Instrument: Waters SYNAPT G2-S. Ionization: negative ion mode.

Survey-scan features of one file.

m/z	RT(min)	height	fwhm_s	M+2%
299.183	6.43	1.2e3	66	-
295.152	6.43	9.8e2	49	-
531.272	6.43	9.3e2	37	-
542.230	6.43	4.6e2	29	-
501.226	6.51	8.5e2	41	-
417.171	6.51	8.4e2	53	-
463.247	6.51	7.9e2	25	-
291.120	6.51	7.4e2	57	-
317.193	6.51	6.6e2	42	-
594.251	6.57	1.3e3	36	-
313.162	6.57	1.2e3	12	-
375.270	6.57	1.2e3	29	-
427.227	6.57	1.2e3	41	-
297.168	6.57	1.1e3	37	-
485.209	6.57	1.0e3	29	-
399.120	6.57	9.7e2	17	-
419.186	6.65	1.3e3	24	-
499.245	6.65	1.1e3	34	-
485.230	6.65	9.8e2	57	-
369.223	6.65	8.5e2	69	-
403.229	6.65	5.9e2	20	-
371.239	6.65	5.3e2	57	-
639.327	6.65	5.0e2	44	-
685.365	6.71	1.2e3	37	-
475.250	6.71	1.1e3	24	-
315.178	6.71	9.3e2	54	-
429.244	6.71	6.3e2	36	-
301.199	6.71	5.4e2	42	-
519.309	6.77	1.1e3	29	-
535.202	6.77	1.1e3	34	-
267.158	6.77	9.8e2	46	-
453.242	6.77	7.3e2	52	-
557.286	6.77	7.1e2	45	-
146.960	6.77	4.3e2	60	-
407.166	6.85	1.0e3	29	-
333.152	6.85	1.0e3	17	-
325.198	6.85	8.4e2	45	-
439.227	6.85	7.2e2	44	-
453.204	6.85	7.1e2	32	-
327.214	6.85	4.6e2	49	-
232.058	6.91	9.9e2	29	-
353.195	6.91	8.9e2	32	-
401.213	6.91	8.8e2	37	-
441.243	6.91	8.7e2	44	-
339.177	6.91	6.3e2	25	-
351.212	6.91	6.1e2	40	-
473.268	6.91	5.5e2	29	-
683.351	6.91	5.3e2	45	-
475.282	6.91	4.2e2	29	-
598.200	6.99	1.3e3	20	-
241.143	6.99	1.2e3	32	-
563.201	6.99	1.0e3	29	-
281.619	6.99	9.1e2	49	-
341.193	6.99	6.2e2	20	-
353.228	7.05	9.7e2	29	-
611.371	7.05	9.2e2	17	-
443.257	7.05	8.4e2	20	-
447.193	7.05	7.9e2	41	-
491.313	7.05	7.7e2	28	-
551.275	7.05	7.6e2	29	-
531.247	7.05	7.1e2	20	-
323.183	7.05	5.3e2	45	-
667.356	7.05	4.7e2	29	-
537.228	7.05	4.3e2	33	-
503.278	7.05	3.7e2	24	-
489.298	7.05	3.6e2	28	-
365.191	7.05	3.5e2	33	-
531.306	7.13	1.3e3	12	-
275.123	7.13	8.2e2	20	-
455.256	7.13	6.8e2	37	-
402.190	7.13	5.9e2	29	-
457.236	7.13	5.5e2	42	-
195.138	7.19	1.1e3	28	-
417.243	7.19	9.7e2	45	-
675.322	7.19	7.0e2	20	-
343.209	7.19	6.3e2	66	-
529.290	7.19	6.0e2	20	-
501.301	7.19	4.5e2	24	-
339.213	7.19	4.3e2	40	-
463.247	7.25	1.2e3	20	-
669.371	7.25	1.0e3	49	-
597.353	7.25	8.9e2	12	-
431.258	7.25	5.5e2	28	-
447.250	7.33	1.1e3	20	-
393.186	7.33	9.1e2	20	-
377.194	7.33	5.8e2	13	-
237.148	7.33	5.0e2	20	-
459.252	7.33	4.7e2	37	-
359.167	7.39	1.3e3	24	-
345.187	7.39	1.2e3	37	-
415.227	7.39	1.2e3	17	-
491.219	7.39	7.1e2	25	-
307.151	7.39	6.1e2	21	-
469.238	7.39	5.2e2	28	-
579.234	7.39	4.7e2	37	-
225.059	7.39	4.6e2	25	-
281.172	7.39	3.0e2	20	-
471.251	7.47	1.2e3	17	-
269.173	7.47	7.9e2	20	-
653.375	7.47	7.8e2	33	-
